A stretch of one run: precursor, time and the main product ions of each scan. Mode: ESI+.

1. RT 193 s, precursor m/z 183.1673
181.052, 403; 157.144, 101; 156.139, 1000; 153.053, 101; 138.033, 56; 137.092, 62; 126.066, 56; 125.060, 115; 123.085, 59; 110.039, 79; 108.021, 110; 106.038, 62; 99.044, 73; 97.062, 79

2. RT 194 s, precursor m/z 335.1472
327.176, 92; 325.208, 99; 297.200, 114; 250.123, 88; 233.078, 88; 230.068, 1000; 215.029, 99; 209.132, 95; 201.094, 95; 166.084, 92; 161.999, 143; 125.059, 88; 105.033, 88; 103.080, 88

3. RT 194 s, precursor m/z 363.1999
361.211, 242; 345.146, 280; 309.201, 227; 258.078, 288; 235.112, 235; 218.111, 311; 217.108, 1000; 173.081, 523; 164.081, 288; 156.027, 220; 155.071, 523; 141.089, 295; 109.102, 258; 105.035, 326

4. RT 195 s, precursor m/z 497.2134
495.251, 62; 337.104, 75; 313.092, 319; 297.147, 75; 295.082, 241; 293.110, 65; 253.069, 63; 185.081, 404; 169.049, 248; 153.053, 103; 152.042, 99; 151.039, 1000; 125.060, 82; 123.043, 68

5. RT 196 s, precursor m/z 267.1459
265.143, 1000; 265.104, 375; 260.132, 271; 249.154, 562; 245.048, 386; 227.199, 302; 223.768, 271; 173.103, 250; 169.067, 313; 139.112, 240; 125.096, 479; 115.052, 260; 110.060, 240; 108.017, 240

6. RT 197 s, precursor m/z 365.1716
363.180, 1000; 363.138, 457; 326.239, 441; 325.198, 441; 309.165, 542; 308.229, 576; 291.191, 509; 283.095, 491; 243.104, 593; 231.097, 441; 185.112, 644; 174.094, 441; 135.079, 457; 108.089, 474

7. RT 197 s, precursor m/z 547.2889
540.901, 121; 526.986, 210; 525.702, 105; 513.704, 109; 508.203, 109; 433.140, 113; 417.209, 179; 404.146, 125; 338.106, 241; 337.103, 1000; 267.118, 163; 234.071, 109; 233.074, 233; 218.080, 101

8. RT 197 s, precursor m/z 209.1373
207.093, 134; 191.106, 470; 181.121, 202; 164.113, 125; 151.112, 117; 151.075, 178; 149.059, 1000; 145.102, 146; 132.088, 113; 115.052, 158; 109.065, 117; 105.070, 154; 105.033, 506; 99.084, 125

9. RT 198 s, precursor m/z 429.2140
427.222, 976; 393.217, 683; 309.088, 683; 269.065, 854; 267.086, 659; 255.068, 732; 238.101, 659; 235.089, 781; 231.097, 781; 207.139, 952; 171.116, 659; 155.105, 756; 131.086, 1000; 121.071, 781

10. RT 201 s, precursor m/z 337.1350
335.181, 1000; 335.136, 90; 329.129, 78; 321.171, 131; 264.069, 84; 243.107, 81; 233.081, 87; 221.075, 96; 207.139, 128; 207.096, 146; 155.110, 75; 120.073, 75; 107.085, 75; 99.042, 81

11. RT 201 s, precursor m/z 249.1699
247.131, 935; 247.085, 678; 243.107, 678; 229.076, 806; 199.071, 742; 196.084, 1000; 193.063, 774; 189.131, 806; 189.090, 806; 185.059, 678; 163.977, 645; 133.063, 678; 131.036, 710; 123.118, 645

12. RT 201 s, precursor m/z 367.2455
365.192, 251; 365.134, 1000; 349.198, 59; 333.170, 49; 309.172, 63; 291.151, 69; 251.122, 104; 208.073, 51; 197.124, 49; 185.110, 67; 181.083, 53; 167.107, 49; 165.094, 49; 141.114, 55

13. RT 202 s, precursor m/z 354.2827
352.216, 338; 351.209, 164; 338.229, 194; 337.219, 529; 307.145, 373; 279.175, 164; 271.121, 179; 236.101, 167; 193.085, 186; 173.118, 472; 147.101, 1000; 133.085, 213; 129.091, 738; 103.074, 860

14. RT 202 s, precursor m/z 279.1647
277.140, 237; 237.090, 231; 232.169, 436; 226.095, 359; 225.090, 712; 220.084, 289; 214.096, 269; 212.079, 359; 211.075, 1000; 152.061, 231; 129.064, 212; 128.061, 212; 115.054, 327; 105.035, 225

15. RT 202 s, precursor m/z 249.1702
239.090, 500; 229.115, 500; 203.106, 1000; 202.082, 583; 192.074, 521; 191.109, 500; 185.977, 563; 184.033, 458; 183.103, 583; 169.119, 458; 159.114, 479; 145.056, 458; 141.053, 583; 109.067, 458

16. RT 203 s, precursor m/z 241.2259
239.089, 1000; 235.092, 110; 223.136, 100; 220.086, 124; 218.097, 110; 209.153, 131; 207.135, 134; 205.126, 199; 181.118, 127; 173.046, 124; 161.009, 107; 157.072, 100; 123.117, 230; 105.034, 131

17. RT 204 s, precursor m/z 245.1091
243.227, 65; 239.090, 74; 209.152, 64; 189.087, 47; 181.062, 1000; 181.037, 102; 163.026, 363; 155.069, 52; 146.061, 49; 145.016, 161; 118.998, 61; 106.034, 43; 103.055, 50; 100.990, 214

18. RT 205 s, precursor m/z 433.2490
390.185, 152; 389.179, 340; 300.172, 133; 277.102, 107; 261.138, 104; 233.079, 223; 218.114, 142; 217.107, 366; 173.082, 314; 156.073, 113; 155.070, 1000; 113.058, 133; 111.044, 159; 105.072, 123

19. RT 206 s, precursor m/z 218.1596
202.114, 184; 201.111, 1000; 196.075, 40; 183.101, 162; 173.080, 90; 155.069, 50; 137.099, 59; 137.028, 37; 129.053, 275; 112.047, 53; 111.043, 302; 109.106, 43; 105.036, 50; 101.059, 93

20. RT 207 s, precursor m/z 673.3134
344.103, 72; 343.103, 220; 333.166, 64; 331.154, 113; 325.091, 83; 313.091, 235; 289.176, 62; 199.059, 73; 182.051, 181; 181.049, 1000; 169.050, 87; 163.078, 59; 151.075, 71; 151.040, 212

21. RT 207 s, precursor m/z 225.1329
223.094, 1000; 209.151, 228; 207.135, 225; 207.100, 194; 179.108, 211; 167.141, 173; 161.101, 166; 153.091, 263; 151.111, 128; 149.098, 149; 127.074, 453; 121.102, 156; 109.028, 204; 107.084, 135

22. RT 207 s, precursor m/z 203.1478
201.111, 1000; 185.117, 229; 172.082, 124; 149.099, 165; 140.115, 255; 139.112, 794; 137.093, 172; 129.054, 487; 122.103, 124; 121.101, 322; 112.045, 150; 111.045, 554; 101.058, 393; 91.055, 135

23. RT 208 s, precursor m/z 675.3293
365.133, 216; 335.187, 99; 327.157, 127; 314.096, 91; 313.091, 903; 295.080, 110; 219.103, 123; 182.054, 80; 181.050, 133; 169.048, 211; 152.043, 85; 151.039, 1000; 140.051, 83; 137.058, 93

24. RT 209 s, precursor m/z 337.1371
335.182, 1000; 291.196, 191; 285.146, 177; 279.201, 191; 247.125, 199; 207.150, 177; 187.062, 206; 163.130, 191; 153.049, 184; 133.102, 191; 130.078, 177; 125.094, 177; 121.066, 169; 120.083, 316

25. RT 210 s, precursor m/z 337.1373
335.183, 1000; 319.217, 138; 309.116, 133; 302.184, 149; 275.073, 144; 233.120, 133; 224.096, 138; 205.177, 128; 197.074, 128; 151.062, 160; 135.045, 133; 123.057, 154; 119.086, 122; 84.981, 128

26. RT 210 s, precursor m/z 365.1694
363.175, 1000; 293.213, 711; 291.197, 808; 278.129, 692; 275.206, 577; 229.073, 615; 219.135, 519; 209.152, 692; 202.102, 577; 201.097, 654; 195.107, 519; 187.110, 519; 139.049, 596; 105.069, 788

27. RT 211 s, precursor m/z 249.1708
217.097, 543; 206.090, 521; 205.058, 521; 203.112, 543; 200.083, 500; 191.105, 543; 183.114, 500; 167.071, 1000; 157.139, 521; 147.115, 500; 131.036, 543; 129.075, 543; 123.092, 500; 117.865, 500

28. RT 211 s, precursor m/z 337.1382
335.182, 1000; 335.145, 494; 320.202, 309; 249.123, 370; 219.135, 296; 219.088, 346; 203.106, 309; 173.132, 309; 165.092, 506; 163.115, 296; 155.097, 309; 142.184, 383; 107.086, 494; 106.073, 333

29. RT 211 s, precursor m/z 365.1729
363.175, 1000; 359.176, 333; 331.188, 269; 307.154, 408; 305.150, 527; 283.205, 258; 261.134, 280; 249.149, 387; 219.076, 280; 211.066, 269; 201.095, 312; 159.126, 280; 149.133, 290; 141.112, 280

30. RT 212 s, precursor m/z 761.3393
757.921, 101; 451.225, 101; 402.161, 198; 401.157, 223; 383.146, 101; 343.102, 492; 331.119, 128; 330.108, 109; 205.085, 138; 199.059, 194; 182.050, 101; 181.050, 1000; 167.070, 83; 107.047, 93

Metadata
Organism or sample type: Homo sapiens
Instrument: maXis
Study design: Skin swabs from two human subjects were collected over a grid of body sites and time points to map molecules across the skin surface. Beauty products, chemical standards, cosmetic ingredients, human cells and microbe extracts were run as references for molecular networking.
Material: skin swab
Dataset: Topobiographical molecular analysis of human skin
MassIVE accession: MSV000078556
